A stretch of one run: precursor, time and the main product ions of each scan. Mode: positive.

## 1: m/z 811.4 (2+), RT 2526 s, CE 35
VERY STRONG (over 50%) at m/z 736.9.
STRONG (15 to 50%) at m/z 666.4 680.2 788.5.
MEDIUM (4 to 15%) at m/z 681.0 722.7 723.4 728.1 737.9 793.9 995.5 1065.4 1066.4 1164.6 1165.6 1166.5 1222.4.
WEAK (up to 4%) at m/z 780.1 793.1 994.6 1067.6 1221.5.

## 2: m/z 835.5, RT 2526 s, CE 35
VERY STRONG (over 50%) at m/z 803.0.
STRONG (15 to 50%) at m/z 696.3 697.0 753.0 794.3 795.1 803.9 817.3.
MEDIUM (4 to 15%) at m/z 396.3 424.2 510.4 547.9 579.3 643.1 682.3 687.6 695.3 739.1 744.4 754.1 809.5 817.9.

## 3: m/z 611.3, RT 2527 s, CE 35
VERY STRONG (over 50%) at m/z 398.2 399.2 449.2 450.2.
STRONG (15 to 50%) at m/z 397.2 448.3 579.3.
MEDIUM (4 to 15%) at m/z 195.1 196.2 197.3 236.1 365.3 366.2 367.2 368.3 369.2 370.3 436.2 437.1 438.2 578.5 593.3.

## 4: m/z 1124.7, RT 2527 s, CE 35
VERY STRONG (over 50%) at m/z 1066.6.
STRONG (15 to 50%) at m/z 1066.0 1106.6.
MEDIUM (4 to 15%) at m/z 995.5 1038.7 1096.7.
WEAK (up to 4%) at m/z 864.5 899.4 949.6 994.5 1038.0 1062.7 1067.6.

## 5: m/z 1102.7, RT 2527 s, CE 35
VERY STRONG (over 50%) at m/z 665.3 666.3.
STRONG (15 to 50%) at m/z 485.3 486.2 647.2 648.3 1044.4 1084.7.
MEDIUM (4 to 15%) at m/z 339.2 504.1 536.2 599.1 607.3 608.2 632.2 745.8 859.8 892.3 893.3 970.7 971.4 1084.0.

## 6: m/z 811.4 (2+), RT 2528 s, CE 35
VERY STRONG (over 50%) at m/z 680.3 736.7.
STRONG (15 to 50%) at m/z 723.1 737.5 788.7 1165.5.
MEDIUM (4 to 15%) at m/z 666.2 666.9 680.9 728.4 793.2 793.9 995.6 1065.4 1066.5 1164.5 1166.5 1221.6 1222.6.
WEAK (up to 4%) at m/z 722.4 727.7 802.1.

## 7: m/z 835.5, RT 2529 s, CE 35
VERY STRONG (over 50%) at m/z 803.0.
STRONG (15 to 50%) at m/z 548.3 696.6 752.8 794.6.
MEDIUM (4 to 15%) at m/z 416.1 478.8 572.1 625.3 641.3 681.8 682.9 697.4 704.2 739.2 753.8 761.7 789.5 803.9 817.6 822.2 827.2.

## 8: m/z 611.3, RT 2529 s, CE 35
VERY STRONG (over 50%) at m/z 398.2 399.3 449.2 450.2.
STRONG (15 to 50%) at m/z 397.2 448.3 579.3.
MEDIUM (4 to 15%) at m/z 195.2 196.1 236.3 237.2 365.2 366.2 367.2 368.3 369.2 370.2 437.1 438.3 578.1 593.1.
WEAK (up to 4%) at m/z 197.2.

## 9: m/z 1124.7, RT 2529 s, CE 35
VERY STRONG (over 50%) at m/z 1066.6.
STRONG (15 to 50%) at m/z 1106.6.
MEDIUM (4 to 15%) at m/z 995.6 1065.8 1096.6.
WEAK (up to 4%) at m/z 864.6 899.5 949.6 1038.0 1038.7 1062.6 1067.8.

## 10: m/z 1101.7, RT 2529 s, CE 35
VERY STRONG (over 50%) at m/z 665.2 666.2 1084.4.
STRONG (15 to 50%) at m/z 485.2 486.2 647.3 648.4 1044.4.
MEDIUM (4 to 15%) at m/z 339.3 487.4 505.1 537.4 607.4 608.2 746.4 892.4 893.4 971.4 989.4.
WEAK (up to 4%) at m/z 340.1 504.1 515.2.

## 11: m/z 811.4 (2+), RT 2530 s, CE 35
VERY STRONG (over 50%) at m/z 680.2 737.1.
STRONG (15 to 50%) at m/z 666.2 681.0 736.5 788.5 1165.5.
MEDIUM (4 to 15%) at m/z 666.9 722.7 723.6 728.0 793.7 995.4 1065.5 1066.5 1164.5 1166.6 1221.6 1222.6.
WEAK (up to 4%) at m/z 308.3 994.4 1223.6.

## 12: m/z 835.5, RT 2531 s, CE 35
VERY STRONG (over 50%) at m/z 696.4 752.7 794.6 803.0.
STRONG (15 to 50%) at m/z 554.4 682.4 687.1 688.2 793.7 803.9 817.8 826.5.
MEDIUM (4 to 15%) at m/z 597.3 673.4 739.4 753.4 760.2 776.9 789.9 810.6 818.5 822.5.

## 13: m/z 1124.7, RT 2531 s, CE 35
VERY STRONG (over 50%) at m/z 1066.6.
STRONG (15 to 50%) at m/z 1065.8 1106.6.
MEDIUM (4 to 15%) at m/z 995.6 1038.5 1105.7.
WEAK (up to 4%) at m/z 863.6 864.5 899.6 949.7 994.8 1062.6 1067.6 1096.0 1096.7.

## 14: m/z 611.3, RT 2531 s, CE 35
VERY STRONG (over 50%) at m/z 398.2 399.3 449.2 450.2.
STRONG (15 to 50%) at m/z 397.2 448.2 579.3.
MEDIUM (4 to 15%) at m/z 195.2 196.2 236.2 237.2 365.4 366.3 367.2 368.1 369.2 370.2 436.2 437.1 438.2 578.4 593.2.

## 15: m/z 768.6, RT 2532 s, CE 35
VERY STRONG (over 50%) at m/z 599.4.
WEAK (up to 4%) at m/z 319.2.

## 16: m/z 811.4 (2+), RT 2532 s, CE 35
VERY STRONG (over 50%) at m/z 736.7.
STRONG (15 to 50%) at m/z 679.9 680.5 722.9 737.4 788.5 1165.5.
MEDIUM (4 to 15%) at m/z 666.2 793.5 794.5 1065.4 1066.4 1164.5 1166.6 1222.5.
WEAK (up to 4%) at m/z 667.1 728.1 802.2 994.4 995.5 1221.5 1223.5.

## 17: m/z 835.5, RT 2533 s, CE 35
VERY STRONG (over 50%) at m/z 802.8.
STRONG (15 to 50%) at m/z 696.2 696.9 739.0 753.0 793.9 803.8 817.6.
MEDIUM (4 to 15%) at m/z 548.7 553.8 578.3 579.4 682.0 687.3 690.3 694.1 705.9 715.4 788.3 794.6 818.5 821.1.

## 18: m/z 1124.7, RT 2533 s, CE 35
VERY STRONG (over 50%) at m/z 1066.5.
STRONG (15 to 50%) at m/z 1106.6.
MEDIUM (4 to 15%) at m/z 995.7.
WEAK (up to 4%) at m/z 864.5 899.5 1038.6 1062.6 1067.6 1096.7.

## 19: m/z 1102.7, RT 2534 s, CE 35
VERY STRONG (over 50%) at m/z 665.5 666.3 1084.6.
STRONG (15 to 50%) at m/z 485.2 486.3 608.4 647.3 648.3 892.4 1044.5.
MEDIUM (4 to 15%) at m/z 339.3 372.2 391.1 607.3 620.4 664.7 891.5 893.3 970.4 971.4 989.5 1074.6.

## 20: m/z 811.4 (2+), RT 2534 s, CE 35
VERY STRONG (over 50%) at m/z 736.9.
STRONG (15 to 50%) at m/z 680.5 788.5 1165.6.
MEDIUM (4 to 15%) at m/z 666.4 679.9 722.9 728.2 794.0 1066.6 1164.5 1222.6.
WEAK (up to 4%) at m/z 308.2 456.1 738.0 793.2 802.2 995.5 1065.5 1166.5 1221.5 1223.6.

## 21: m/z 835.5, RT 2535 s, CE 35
VERY STRONG (over 50%) at m/z 548.6 752.9 794.2 803.1.
STRONG (15 to 50%) at m/z 696.5 785.7 812.8 817.9 822.1 826.0.
MEDIUM (4 to 15%) at m/z 473.2 553.8 578.6 583.6 682.8 697.5 707.1 713.8 738.6 761.2 807.6 809.5.

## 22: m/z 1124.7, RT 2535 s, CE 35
VERY STRONG (over 50%) at m/z 1066.5.
STRONG (15 to 50%) at m/z 1106.6.
MEDIUM (4 to 15%) at m/z 995.5 1096.7.
WEAK (up to 4%) at m/z 864.5 899.5 1038.6 1062.7 1067.5.

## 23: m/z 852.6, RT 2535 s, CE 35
VERY STRONG (over 50%) at m/z 764.0 813.1.
STRONG (15 to 50%) at m/z 365.0 500.4 571.8 574.4 778.0 802.5 806.5 816.3.
MEDIUM (4 to 15%) at m/z 477.8.

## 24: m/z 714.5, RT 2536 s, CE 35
VERY STRONG (over 50%) at m/z 573.4.
WEAK (up to 4%) at m/z 691.3.

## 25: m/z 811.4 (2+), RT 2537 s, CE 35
VERY STRONG (over 50%) at m/z 680.2 736.8.
STRONG (15 to 50%) at m/z 666.2 680.9 723.1 737.4 788.5 1165.5.
MEDIUM (4 to 15%) at m/z 308.2 667.0 728.3 793.6 994.8 1065.5 1066.4 1164.5 1166.6 1221.5 1222.6.
WEAK (up to 4%) at m/z 794.5 995.6 1223.6.

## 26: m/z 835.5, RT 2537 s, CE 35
VERY STRONG (over 50%) at m/z 696.1 752.9 802.9.
STRONG (15 to 50%) at m/z 738.8 789.4 793.9 795.4 803.7 811.9.
MEDIUM (4 to 15%) at m/z 513.8 574.7 594.1 662.6 682.2 687.2 694.9 736.5 744.1 745.0 794.7 817.9 820.9.

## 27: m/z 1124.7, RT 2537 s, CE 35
VERY STRONG (over 50%) at m/z 1066.5.
STRONG (15 to 50%) at m/z 1106.6.
MEDIUM (4 to 15%) at m/z 995.6.
WEAK (up to 4%) at m/z 864.5 899.4 949.7 995.0 1022.6 1038.2 1038.8 1062.7 1067.6 1096.7.

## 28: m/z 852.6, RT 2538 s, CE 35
VERY STRONG (over 50%) at m/z 641.7.
STRONG (15 to 50%) at m/z 408.0 438.7 586.4 592.3 593.2 596.1 636.6 757.3 763.9 778.2 793.4 805.6 829.8.
MEDIUM (4 to 15%) at m/z 292.3 437.8 616.2 640.4 756.1.

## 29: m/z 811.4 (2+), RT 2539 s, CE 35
VERY STRONG (over 50%) at m/z 680.2 736.9.
STRONG (15 to 50%) at m/z 666.1 736.3 737.5 788.2 1165.5.
MEDIUM (4 to 15%) at m/z 667.1 681.0 722.7 723.4 789.0 793.1 794.1 1065.5 1066.5 1164.5 1166.5 1221.5 1222.5.
WEAK (up to 4%) at m/z 727.7 728.6.

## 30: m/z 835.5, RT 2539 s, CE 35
VERY STRONG (over 50%) at m/z 696.4 752.7 803.0.
STRONG (15 to 50%) at m/z 478.6 548.1 697.4 794.6 803.8.
MEDIUM (4 to 15%) at m/z 554.1 622.5 737.7 739.2 753.5 760.9 764.2 780.7 793.7 812.0 817.7 818.4 819.1 826.4.

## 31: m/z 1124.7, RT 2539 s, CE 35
VERY STRONG (over 50%) at m/z 1066.6.
STRONG (15 to 50%) at m/z 1065.6 1106.6.
MEDIUM (4 to 15%) at m/z 995.6 1096.5 1105.8.
WEAK (up to 4%) at m/z 864.6 899.5 949.6 994.6 1037.5 1038.6 1062.7 1067.4.

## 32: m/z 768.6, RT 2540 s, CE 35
VERY STRONG (over 50%) at m/z 599.4.
WEAK (up to 4%) at m/z 554.1 745.4.

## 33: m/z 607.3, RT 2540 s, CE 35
VERY STRONG (over 50%) at m/z 395.2.
MEDIUM (4 to 15%) at m/z 363.2 396.2.
WEAK (up to 4%) at m/z 227.2 265.1 575.2 591.2.

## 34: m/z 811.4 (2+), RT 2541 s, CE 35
VERY STRONG (over 50%) at m/z 736.9.
STRONG (15 to 50%) at m/z 680.3 788.3 1165.5.
MEDIUM (4 to 15%) at m/z 666.5 680.9 722.8 789.0 793.6 1065.5 1066.5 1164.5 1166.6 1222.5.
WEAK (up to 4%) at m/z 665.8 723.5 727.7 728.5 737.8 794.6 995.5 1221.6.

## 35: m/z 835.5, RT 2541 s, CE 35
VERY STRONG (over 50%) at m/z 803.0.
STRONG (15 to 50%) at m/z 696.1 752.4 753.5 794.3 811.9 817.1 826.5.
MEDIUM (4 to 15%) at m/z 514.1 548.1 579.3 584.8 601.2 627.7 683.8 704.7 731.1 739.2 744.3 777.1 789.6 808.4.

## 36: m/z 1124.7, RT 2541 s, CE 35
VERY STRONG (over 50%) at m/z 1066.5.
STRONG (15 to 50%) at m/z 1106.6.
MEDIUM (4 to 15%) at m/z 995.6.
WEAK (up to 4%) at m/z 864.1 899.5 949.5 994.6 1038.6 1062.7 1067.6 1096.6.

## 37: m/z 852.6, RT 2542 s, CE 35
VERY STRONG (over 50%) at m/z 553.2 561.7 664.3 684.7 731.7 806.0.
STRONG (15 to 50%) at m/z 478.4 502.5 504.0 593.3 619.3 628.2 739.5 833.6.
MEDIUM (4 to 15%) at m/z 416.1 419.5 626.1 636.4 647.2 648.3 751.1 818.4.

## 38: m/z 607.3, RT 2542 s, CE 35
VERY STRONG (over 50%) at m/z 395.2.
MEDIUM (4 to 15%) at m/z 363.2 396.3.
WEAK (up to 4%) at m/z 265.2 364.2 575.3.

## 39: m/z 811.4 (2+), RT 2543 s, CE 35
VERY STRONG (over 50%) at m/z 736.8.
STRONG (15 to 50%) at m/z 666.4 680.2 737.5 788.5 1165.5.
MEDIUM (4 to 15%) at m/z 680.9 722.8 793.7 1065.6 1066.5 1164.5 1166.6 1222.6.
WEAK (up to 4%) at m/z 723.6 727.8 794.4 802.1 995.5 1067.6 1221.6 1223.7.

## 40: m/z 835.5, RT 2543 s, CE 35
VERY STRONG (over 50%) at m/z 803.1.
STRONG (15 to 50%) at m/z 696.5 753.0 794.2 795.2 811.6 817.5.
MEDIUM (4 to 15%) at m/z 381.1 455.0 539.2 548.4 566.1 579.4 601.3 675.5 682.3 739.1 746.1 776.4 803.9 813.3 825.8.

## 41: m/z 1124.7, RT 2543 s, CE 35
VERY STRONG (over 50%) at m/z 1066.6.
STRONG (15 to 50%) at m/z 1106.6.
MEDIUM (4 to 15%) at m/z 995.7 1096.6.
WEAK (up to 4%) at m/z 864.5 899.5 949.7 994.6 1038.6 1062.8 1067.6.

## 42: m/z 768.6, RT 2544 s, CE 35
VERY STRONG (over 50%) at m/z 599.3.

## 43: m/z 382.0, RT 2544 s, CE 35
VERY STRONG (over 50%) at m/z 313.9.
WEAK (up to 4%) at m/z 312.1.

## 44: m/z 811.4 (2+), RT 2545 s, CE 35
VERY STRONG (over 50%) at m/z 680.1 736.3 737.0.
STRONG (15 to 50%) at m/z 722.6 788.1 1164.5 1165.5.
MEDIUM (4 to 15%) at m/z 665.8 666.6 680.9 723.4 727.7 789.0 793.2 794.0 994.3 1065.4 1066.4 1166.6 1221.5 1222.5.
WEAK (up to 4%) at m/z 308.2.

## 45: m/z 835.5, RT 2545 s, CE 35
VERY STRONG (over 50%) at m/z 802.8 803.4.
STRONG (15 to 50%) at m/z 548.4 696.1 696.9 752.9 794.2 795.3 811.7.
MEDIUM (4 to 15%) at m/z 288.3 395.3 539.5 624.2 642.1 673.8 715.8 718.8 730.1 739.3 778.5 817.3 825.2.

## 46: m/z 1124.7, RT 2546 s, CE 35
VERY STRONG (over 50%) at m/z 1066.7.
STRONG (15 to 50%) at m/z 1065.9 1106.6.
MEDIUM (4 to 15%) at m/z 995.6 1038.7 1096.7.
WEAK (up to 4%) at m/z 864.5 882.4 899.5 949.5 994.7 1062.8 1067.7.

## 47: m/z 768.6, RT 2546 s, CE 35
VERY STRONG (over 50%) at m/z 599.4.
WEAK (up to 4%) at m/z 610.4.

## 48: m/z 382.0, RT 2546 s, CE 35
VERY STRONG (over 50%) at m/z 313.9.

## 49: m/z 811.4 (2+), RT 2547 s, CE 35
VERY STRONG (over 50%) at m/z 736.9.
STRONG (15 to 50%) at m/z 680.2 788.5 1165.5.
MEDIUM (4 to 15%) at m/z 666.3 681.0 722.8 728.1 738.0 793.7 1066.5 1164.6 1166.6 1222.5.
WEAK (up to 4%) at m/z 667.1 723.5 794.4 994.4 995.4 1065.5 1221.6 1223.7.

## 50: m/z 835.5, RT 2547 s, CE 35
VERY STRONG (over 50%) at m/z 803.0.
STRONG (15 to 50%) at m/z 548.4 553.4 696.3 752.9 794.2 817.4.
MEDIUM (4 to 15%) at m/z 491.2 519.1 571.3 659.9 665.5 683.1 730.6 738.7 761.3 780.3 790.0 794.9 795.7 809.4 812.2.

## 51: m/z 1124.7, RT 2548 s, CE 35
VERY STRONG (over 50%) at m/z 1066.6.
STRONG (15 to 50%) at m/z 1106.6.
MEDIUM (4 to 15%) at m/z 995.6.
WEAK (up to 4%) at m/z 864.5 899.6 949.7 1038.6 1062.8 1067.5 1096.7.

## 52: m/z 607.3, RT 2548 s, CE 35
VERY STRONG (over 50%) at m/z 395.2.
MEDIUM (4 to 15%) at m/z 363.2 396.3.
WEAK (up to 4%) at m/z 227.2 265.2 575.2 591.3.

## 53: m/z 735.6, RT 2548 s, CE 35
VERY STRONG (over 50%) at m/z 319.2 320.8 504.4 505.4 506.4 598.8.
STRONG (15 to 50%) at m/z 321.6 447.5 479.3 496.1 497.3 507.4 523.1 561.5 569.6 659.0 692.2 717.5 735.8.
MEDIUM (4 to 15%) at m/z 323.4 455.4 575.5.

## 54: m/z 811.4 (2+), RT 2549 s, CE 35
VERY STRONG (over 50%) at m/z 680.3 736.8.
STRONG (15 to 50%) at m/z 666.2 681.0 722.9 737.6 788.5 1165.6.
MEDIUM (4 to 15%) at m/z 727.8 728.6 793.2 794.0 995.5 1065.5 1066.5 1164.5 1166.5 1222.6 1223.6.
WEAK (up to 4%) at m/z 308.2 667.1 1221.9.

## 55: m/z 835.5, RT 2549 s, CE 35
VERY STRONG (over 50%) at m/z 696.2 802.9.
STRONG (15 to 50%) at m/z 753.3 794.0 803.9.
MEDIUM (4 to 15%) at m/z 472.2 548.8 554.7 601.2 622.0 681.5 697.2 729.5 739.3 751.8 752.5 780.3 794.8 804.8 809.0 810.3 817.6.

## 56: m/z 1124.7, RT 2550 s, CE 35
VERY STRONG (over 50%) at m/z 1066.5.
STRONG (15 to 50%) at m/z 1106.7.
MEDIUM (4 to 15%) at m/z 995.6.
WEAK (up to 4%) at m/z 864.6 994.7 1038.7 1062.6 1067.6 1096.1 1096.7 1106.0.

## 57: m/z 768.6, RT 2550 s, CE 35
VERY STRONG (over 50%) at m/z 599.5.

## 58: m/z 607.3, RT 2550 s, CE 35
VERY STRONG (over 50%) at m/z 395.1.
MEDIUM (4 to 15%) at m/z 363.2 396.2.
WEAK (up to 4%) at m/z 265.1 575.2.

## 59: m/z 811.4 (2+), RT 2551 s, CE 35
VERY STRONG (over 50%) at m/z 680.4 736.8.
STRONG (15 to 50%) at m/z 737.6 788.5 793.6 1165.5.
MEDIUM (4 to 15%) at m/z 665.8 666.6 722.8 723.5 728.1 995.5 1066.5 1164.5 1166.6 1221.7 1222.7.
WEAK (up to 4%) at m/z 538.2 681.5 802.0 1065.6 1359.8.

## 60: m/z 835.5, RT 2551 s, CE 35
VERY STRONG (over 50%) at m/z 696.4 752.7 794.3 802.8 803.5.
STRONG (15 to 50%) at m/z 548.6 553.8 561.0 682.4 695.7.
MEDIUM (4 to 15%) at m/z 358.1 415.2 457.2 472.2 571.4 677.9 735.5 739.2 753.4 772.7 813.7 817.6.

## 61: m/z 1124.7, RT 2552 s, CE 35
VERY STRONG (over 50%) at m/z 1066.6.
STRONG (15 to 50%) at m/z 1106.6.
MEDIUM (4 to 15%) at m/z 995.4 1038.6 1065.8.
WEAK (up to 4%) at m/z 863.5 864.4 899.5 949.6 1062.7 1067.6 1096.7.

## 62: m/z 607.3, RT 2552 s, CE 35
VERY STRONG (over 50%) at m/z 395.2.
MEDIUM (4 to 15%) at m/z 363.2 396.1.
WEAK (up to 4%) at m/z 227.2 575.3 591.4.

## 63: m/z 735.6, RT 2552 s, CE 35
VERY STRONG (over 50%) at m/z 319.2 413.5 504.3 505.5 506.4 507.2 508.2.
STRONG (15 to 50%) at m/z 320.3 321.4 478.3 481.2 497.3 502.9 514.6 518.5 543.2 570.3 577.1 631.2 717.4 718.5 719.2.

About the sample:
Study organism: Spinacia oleracea
Instrument: LTQ-FT (Thermo Fisher Scientific)
Sample: cultivar: Nihon; tissue: leaf; organism: Spinacia oleracea
Title: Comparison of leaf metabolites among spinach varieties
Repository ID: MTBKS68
